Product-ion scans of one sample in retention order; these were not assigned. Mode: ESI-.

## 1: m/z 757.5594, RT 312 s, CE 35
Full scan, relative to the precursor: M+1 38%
	329.2310 1.000
	727.1741 0.708
	356.7632 0.690
	389.8620 0.648
	530.9823 0.636
	185.7901 0.622
	725.4101 0.612
	359.9542 0.600
	280.0225 0.591
	279.9921 0.587
	324.2859 0.583
	708.5186 0.572
	236.9921 0.559
	450.2649 0.547
	555.5659 0.539
	235.8500 0.495
	143.9659 0.471
	123.9436 0.453
	153.8972 0.450
	144.1701 0.449
	105.1158 0.427
	97.0598 0.325
	101.9691 0.313

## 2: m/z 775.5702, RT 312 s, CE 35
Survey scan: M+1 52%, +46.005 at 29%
	775.5699 1.000
	253.2153 0.222
	281.2473 0.205
	539.3556 0.162
	225.1847 0.159
	732.7209 0.123
	429.2145 0.111
	219.2602 0.109
	317.7511 0.108
	375.3616 0.107
	329.2328 0.102
	171.2131 0.092
	100.9333 0.071
	92.0204 0.060

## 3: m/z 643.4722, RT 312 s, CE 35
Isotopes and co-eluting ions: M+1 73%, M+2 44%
	598.3762 1.000
	508.3246 0.905
	372.9004 0.437
	394.8958 0.354
	304.9128 0.332
	305.7589 0.324
	183.9668 0.322
	256.7530 0.319
	113.0038 0.308
	187.9322 0.285

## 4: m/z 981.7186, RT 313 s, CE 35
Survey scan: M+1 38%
	379.6633 1.000
	855.0167 0.925
	222.8709 0.924
	873.2369 0.917
	371.1646 0.905
	268.1925 0.887
	911.2170 0.861
	196.2430 0.791
	170.2014 0.729
	100.9330 0.630
	117.1090 0.600
	106.9690 0.505

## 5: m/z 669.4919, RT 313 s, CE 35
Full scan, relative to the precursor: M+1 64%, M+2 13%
	271.3076 1.000
	657.5739 0.964
	374.0677 0.947
	519.7783 0.920
	514.5997 0.858
	664.3268 0.849
	479.0963 0.838
	248.7834 0.820

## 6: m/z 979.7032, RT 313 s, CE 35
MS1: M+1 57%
	242.7662 1.000
	820.0729 0.867
	534.0834 0.850
	333.9945 0.821
	253.2155 0.818
	290.2820 0.815
	151.1072 0.730
	113.0031 0.702
	204.0834 0.675
	124.8500 0.542
	128.1662 0.530
	108.1114 0.493

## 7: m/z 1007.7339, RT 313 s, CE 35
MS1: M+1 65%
	311.2227 1.000
	281.2465 0.976
	447.4360 0.900
	199.2412 0.769
	252.1245 0.739
	163.9316 0.723
	147.8828 0.631
	110.0578 0.489

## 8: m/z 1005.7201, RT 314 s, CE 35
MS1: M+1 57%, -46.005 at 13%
	961.6747 1.000
	297.2403 0.977
	342.2811 0.976
	376.1800 0.964
	326.2094 0.921
	104.0186 0.604
	133.1535 0.601
	112.9953 0.588
	113.9100 0.580
	99.0947 0.467

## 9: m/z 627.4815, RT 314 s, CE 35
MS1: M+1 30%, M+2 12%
	342.3584 1.000
	287.9460 0.956
	267.1651 0.903
	396.8041 0.901
	524.5323 0.894
	468.3356 0.885
	493.5807 0.783

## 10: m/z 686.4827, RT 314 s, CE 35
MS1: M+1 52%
	640.4222 1.000
	508.3267 0.972
	112.9848 0.500
	575.4697 0.407
	552.3061 0.391
	261.2593 0.386
	123.8454 0.371
	154.1875 0.353
	134.9377 0.331

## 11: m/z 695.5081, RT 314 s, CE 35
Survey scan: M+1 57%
	173.4088 1.000
	308.4236 0.100
	559.2748 0.099
	529.4742 0.096
	283.0184 0.094
	91.7606 0.090
	91.3874 0.080

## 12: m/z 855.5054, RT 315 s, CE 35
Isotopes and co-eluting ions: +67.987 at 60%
	112.9850 1.000
	659.5112 0.728
	363.2797 0.399
	494.2475 0.390
	198.1891 0.371
	189.0739 0.332
	117.0516 0.305
	159.8017 0.299
	160.0725 0.276
	110.1264 0.223

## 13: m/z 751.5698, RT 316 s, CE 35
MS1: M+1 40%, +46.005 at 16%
	751.5693 1.000
	125.0967 0.168
	440.4764 0.166
	169.1227 0.146
	661.8010 0.141
	269.7500 0.137
	171.0321 0.134
	317.7513 0.130
	448.8500 0.126
	343.1492 0.119
	204.1457 0.118
	234.7632 0.115
	123.9237 0.108
	165.9146 0.108
	188.8275 0.107
	90.1083 0.071

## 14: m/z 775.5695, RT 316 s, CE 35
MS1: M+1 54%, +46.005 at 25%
	775.5699 1.000
	253.2163 0.192
	167.1068 0.150
	481.0057 0.126
	584.1339 0.125
	624.9083 0.124
	767.3186 0.112
	240.9868 0.111
	251.7461 0.107
	206.0238 0.093
	193.0208 0.093
	162.8996 0.088
	162.0723 0.084
	112.9979 0.078
	105.0033 0.078
	99.8942 0.068
	92.0675 0.055

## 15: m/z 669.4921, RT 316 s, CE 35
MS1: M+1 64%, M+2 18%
	255.2320 1.000
	572.4549 0.982
	409.4456 0.937
	123.8388 0.905
	630.0558 0.839
	526.7927 0.789
	363.0717 0.766
	374.8286 0.739
	382.9131 0.721
	187.1447 0.706
	81.0218 0.705
	83.9342 0.658

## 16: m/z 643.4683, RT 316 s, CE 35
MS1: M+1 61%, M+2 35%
	465.2700 1.000
	507.3181 0.699
	269.1791 0.692
	505.4114 0.663
	296.8967 0.657
	243.1201 0.657
	517.7182 0.646
	452.2462 0.637
	160.8585 0.625
	477.5081 0.620
	177.8358 0.579
	585.6486 0.576
	477.7524 0.572

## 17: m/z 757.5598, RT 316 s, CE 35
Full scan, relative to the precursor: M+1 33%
	329.2320 1.000
	414.3492 0.538
	585.7821 0.519
	275.0799 0.491
	295.0686 0.490
	186.1677 0.488
	411.3377 0.484
	263.8556 0.481
	253.0470 0.469
	340.9815 0.442
	244.1142 0.416
	328.3490 0.414
	163.0168 0.374
	106.9512 0.365
	134.0330 0.298
	110.1264 0.272
	101.9730 0.270
	87.0311 0.245

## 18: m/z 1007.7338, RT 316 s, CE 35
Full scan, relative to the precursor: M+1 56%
	281.2474 1.000
	765.9086 0.860
	978.7791 0.821
	291.1178 0.770
	245.2624 0.743
	382.0482 0.740
	257.8049 0.644
	151.1902 0.592
	147.0446 0.588
	120.9476 0.561
	133.0004 0.539
	103.9047 0.424

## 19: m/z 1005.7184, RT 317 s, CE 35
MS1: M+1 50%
	982.6206 1.000
	562.2899 0.997
	999.4518 0.986
	508.3407 0.970
	273.1842 0.848
	261.1668 0.837
	152.1061 0.833
	392.6858 0.824

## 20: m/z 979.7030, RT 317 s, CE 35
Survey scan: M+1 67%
	749.2163 1.000
	265.2216 0.932
	242.8760 0.904
	124.0813 0.795
	143.0339 0.619
	97.9245 0.515

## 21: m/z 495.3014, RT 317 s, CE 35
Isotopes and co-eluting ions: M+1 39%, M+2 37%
	459.3249 1.000
	495.3001 0.146
	205.8905 0.106
	315.8783 0.090
	118.9919 0.085
	434.8177 0.084

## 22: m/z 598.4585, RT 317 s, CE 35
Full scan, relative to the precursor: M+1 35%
	598.4586 1.000
	78.9585 0.229
	404.6886 0.069
	358.2903 0.058
	423.6635 0.058
	202.8771 0.056
	273.1504 0.053
	96.9688 0.053
	150.1221 0.051
	197.1594 0.050
	207.9192 0.050
	131.0641 0.048
	125.8758 0.047
	284.1826 0.047
	206.7615 0.045
	78.0407 0.043

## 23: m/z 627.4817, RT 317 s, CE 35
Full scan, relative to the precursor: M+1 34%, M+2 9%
	375.2415 1.000
	321.0582 0.989
	477.5043 0.919
	462.2482 0.876
	412.2617 0.807
	106.1438 0.764
	210.8256 0.757
	76.9977 0.728

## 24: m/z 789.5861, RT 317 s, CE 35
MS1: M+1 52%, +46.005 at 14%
	789.5829 1.000
	112.9850 0.342
	270.1820 0.270
	359.1485 0.236
	256.0477 0.229
	284.9170 0.213
	198.8490 0.210
	201.8265 0.203
	111.0806 0.190
	120.8553 0.156
	111.9768 0.130
	89.0016 0.122
	89.9348 0.109

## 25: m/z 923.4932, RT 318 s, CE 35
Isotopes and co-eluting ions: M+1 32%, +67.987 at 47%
	112.9849 1.000
	315.8201 0.349
	594.7296 0.338
	248.9587 0.333
	302.2398 0.313
	180.9719 0.288
	246.0833 0.287
	170.0403 0.267
	129.0120 0.256
	130.1091 0.228

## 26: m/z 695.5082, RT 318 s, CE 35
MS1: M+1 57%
	400.4682 1.000
	166.0162 0.971
	93.9935 0.970
	652.2279 0.875
	101.0117 0.855
	300.0600 0.852
	520.7866 0.830
	185.9779 0.806
	159.0972 0.793
	629.9208 0.791
	218.8541 0.777

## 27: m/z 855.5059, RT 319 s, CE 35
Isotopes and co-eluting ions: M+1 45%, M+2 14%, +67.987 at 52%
	112.9849 1.000
	659.5086 0.402
	740.2680 0.180
	820.9147 0.165
	202.9447 0.153
	180.9725 0.148
	239.9191 0.145
	239.0236 0.134
	114.9355 0.103
	130.8838 0.094
	102.0798 0.085
	108.9166 0.078
	94.1256 0.077

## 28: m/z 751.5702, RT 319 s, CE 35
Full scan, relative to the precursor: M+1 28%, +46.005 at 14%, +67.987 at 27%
	751.5659 1.000
	193.9097 0.241
	126.8414 0.239
	247.0250 0.235
	122.8454 0.205
	109.9345 0.162

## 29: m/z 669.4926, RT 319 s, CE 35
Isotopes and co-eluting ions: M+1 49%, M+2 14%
	147.3116 1.000
	173.4024 0.972
	173.4120 0.640
	147.3021 0.481
	147.3301 0.387
	147.3214 0.355
	147.2935 0.304
	120.9439 0.244
	157.7366 0.243
	147.3569 0.235
	316.3583 0.232
	81.4011 0.224
	115.4690 0.222
	161.4877 0.211
	221.3973 0.203
	177.3553 0.203
	105.3656 0.202
	104.8272 0.202
	177.1476 0.194

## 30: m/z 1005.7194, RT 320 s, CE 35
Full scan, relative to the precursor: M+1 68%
	958.2278 1.000
	404.7245 0.952
	567.8599 0.925
	367.9572 0.914
	756.3354 0.908
	123.9276 0.792
	145.9664 0.730
	161.8218 0.720
	109.9434 0.564
	115.1056 0.561
	114.8399 0.533

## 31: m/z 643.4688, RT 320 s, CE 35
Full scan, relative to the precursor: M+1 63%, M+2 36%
	597.4505 1.000
	597.3689 0.268
	465.2689 0.234
	185.1178 0.195
	631.4006 0.168
	327.2047 0.162
	97.8774 0.153
	167.8340 0.151
	213.9615 0.150

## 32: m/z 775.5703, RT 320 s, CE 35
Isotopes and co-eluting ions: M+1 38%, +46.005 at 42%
	775.5689 1.000
	234.0478 0.201
	700.2366 0.200
	560.7277 0.199
	593.8297 0.179
	377.1688 0.176
	471.7644 0.175
	253.2154 0.174
	339.1830 0.173
	281.9340 0.166
	291.3388 0.161
	187.2272 0.148
	173.2263 0.141
	121.8673 0.134
	108.1462 0.107
	100.9982 0.089

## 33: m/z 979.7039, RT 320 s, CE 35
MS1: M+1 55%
	552.6623 1.000
	610.4737 0.980
	680.0885 0.818
	934.1949 0.802
	347.1354 0.796
	519.7343 0.777
	770.6833 0.772
	235.0522 0.690
	203.8909 0.648
	102.8558 0.476
	107.0490 0.462
	106.9024 0.437

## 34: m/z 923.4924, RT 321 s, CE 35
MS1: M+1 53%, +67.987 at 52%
	112.9850 1.000
	576.8702 0.754
	774.8874 0.688
	442.8076 0.622
	331.8661 0.577
	172.1501 0.549
	142.1580 0.482
	156.9408 0.450
	126.1483 0.393

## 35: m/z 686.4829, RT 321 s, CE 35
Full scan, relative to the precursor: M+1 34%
	508.3250 1.000
	640.4199 0.722
	305.7354 0.430
	211.9890 0.400
	293.0368 0.376
	230.2404 0.373
	180.1460 0.366
	202.0231 0.366
	93.0804 0.335

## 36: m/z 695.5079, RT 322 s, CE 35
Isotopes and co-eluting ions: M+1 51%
	281.2474 1.000
	526.8239 0.646
	118.9923 0.582
	322.3536 0.566
	80.9967 0.536
	353.3213 0.523
	149.9453 0.519
	124.9047 0.494
	221.9000 0.492

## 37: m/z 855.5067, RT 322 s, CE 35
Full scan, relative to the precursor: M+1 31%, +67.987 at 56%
	112.9849 1.000
	552.8629 0.635
	500.2732 0.550
	185.9603 0.546
	152.8941 0.542
	315.3801 0.530
	228.9274 0.515
	162.1576 0.504
	211.1445 0.492
	229.2043 0.485
	228.2112 0.478
	151.1436 0.408
	149.8300 0.389
	134.8684 0.386
	109.0600 0.383
	125.9699 0.372

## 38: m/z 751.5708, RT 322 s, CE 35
	751.5676 1.000
	541.9291 0.283
	257.8940 0.268
	145.1165 0.194
	120.8944 0.180
	99.0354 0.164

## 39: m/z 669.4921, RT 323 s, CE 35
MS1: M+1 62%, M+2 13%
	255.2314 1.000
	124.0072 0.744
	585.6693 0.718
	482.4259 0.710
	644.0168 0.687
	105.0068 0.618
	181.8099 0.617
	365.6984 0.603
	269.2871 0.587
	134.9967 0.563
	214.7658 0.553

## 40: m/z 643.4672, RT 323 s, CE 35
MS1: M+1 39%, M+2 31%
	597.4506 1.000
	597.3662 0.240
	465.2714 0.227
	507.3206 0.186
	624.7945 0.117
	100.9162 0.107
	440.9331 0.104
	174.2084 0.104
	109.9177 0.102
	387.0285 0.097

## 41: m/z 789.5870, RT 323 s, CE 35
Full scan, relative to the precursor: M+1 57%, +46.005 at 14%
	789.5851 1.000
	253.2156 0.250
	553.3720 0.233
	281.2472 0.139
	181.1223 0.113
	225.1115 0.111
	772.3988 0.097
	676.8739 0.089
	702.9027 0.089
	199.9385 0.080
	108.9471 0.053
	94.0894 0.040

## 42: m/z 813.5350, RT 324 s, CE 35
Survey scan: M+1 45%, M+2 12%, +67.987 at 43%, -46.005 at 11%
	112.9849 1.000
	685.5268 0.445
	447.2568 0.243
	557.3999 0.230
	494.3536 0.225
	150.1438 0.225
	162.1201 0.182
	112.0288 0.166
	132.8644 0.149
	125.1224 0.148

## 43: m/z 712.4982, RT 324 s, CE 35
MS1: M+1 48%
	147.3116 1.000
	173.4101 0.916
	173.4011 0.498
	147.3215 0.405
	147.3296 0.381
	147.3018 0.342
	147.3403 0.330
	147.2933 0.311
	125.4764 0.241
	142.8929 0.235
	491.6217 0.223
	95.4330 0.203
	93.0674 0.193
	147.2836 0.189
	130.3988 0.184

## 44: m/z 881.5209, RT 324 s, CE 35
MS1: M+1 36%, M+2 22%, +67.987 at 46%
	112.9849 1.000
	679.0626 0.396
	455.1679 0.342
	879.8720 0.337
	175.9420 0.325
	332.8415 0.322
	212.2650 0.309
	471.8201 0.308
	481.5372 0.308
	184.9442 0.265
	134.9300 0.213

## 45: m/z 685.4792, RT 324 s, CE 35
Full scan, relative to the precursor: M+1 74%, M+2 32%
	639.4197 1.000
	507.3188 0.829
	112.9850 0.453
	146.1897 0.310
	454.1839 0.307
	253.1521 0.303
	213.1608 0.302
	137.9112 0.283

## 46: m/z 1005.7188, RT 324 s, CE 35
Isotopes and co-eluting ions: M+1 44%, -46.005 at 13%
	210.9510 1.000
	484.8943 0.964
	252.8993 0.896
	329.3324 0.893
	249.1101 0.862
	155.0169 0.836
	157.0949 0.820
	256.0845 0.811
	124.0098 0.762
	147.0494 0.710
	148.9917 0.678
	136.8700 0.632
	117.1076 0.611
	99.8514 0.538

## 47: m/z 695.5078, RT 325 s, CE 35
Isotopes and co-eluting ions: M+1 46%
	281.2470 1.000
	293.2110 0.611
	385.3919 0.250
	488.3812 0.224
	434.3657 0.219
	372.8561 0.217
	246.9476 0.201
	203.2020 0.171

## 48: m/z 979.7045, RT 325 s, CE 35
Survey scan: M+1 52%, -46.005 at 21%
	768.8792 1.000
	649.1026 0.885
	444.1501 0.858
	255.2323 0.848
	505.5270 0.824
	382.1808 0.796
	475.3403 0.794
	363.9392 0.785
	277.2383 0.721
	275.7943 0.696
	197.1683 0.691
	127.1280 0.605
	121.1428 0.599

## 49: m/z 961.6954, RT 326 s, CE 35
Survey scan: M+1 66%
	915.5992 1.000
	485.9826 0.555
	342.1148 0.534
	398.4051 0.515
	309.1001 0.511
	343.2648 0.450
	135.0202 0.409
	105.9771 0.366
	117.8399 0.297
	98.0966 0.248

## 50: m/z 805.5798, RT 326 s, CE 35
	627.5181 1.000
	125.0964 0.838
	759.6155 0.497
	297.2417 0.496
	281.2472 0.488
	187.0965 0.446
	525.3776 0.316
	541.3712 0.247
	261.1332 0.131
	255.2313 0.123
	243.1228 0.121
	527.3919 0.109
	295.2259 0.092
	696.5920 0.085
	624.2905 0.084
	523.0282 0.079
	162.8306 0.062
	191.0453 0.062
	189.1593 0.062
	146.8992 0.061
	121.0365 0.059
	123.9515 0.045
	97.0650 0.040

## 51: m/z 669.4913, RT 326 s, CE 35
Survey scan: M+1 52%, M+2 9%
	255.2319 1.000
	123.9394 0.558
	293.2117 0.451
	190.0555 0.428
	268.8943 0.403
	333.9369 0.381
	369.1303 0.380
	150.8128 0.369

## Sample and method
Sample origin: Homo sapiens
Acquired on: Obitrap ID-X Tribrid
Material: tibial bone
Clinical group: deceased body donor
Time: 2-10 days (fresh, pre-placement)
Decomposition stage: Fresh
Method: HILIC, negative ESI, metabolomics
Dataset: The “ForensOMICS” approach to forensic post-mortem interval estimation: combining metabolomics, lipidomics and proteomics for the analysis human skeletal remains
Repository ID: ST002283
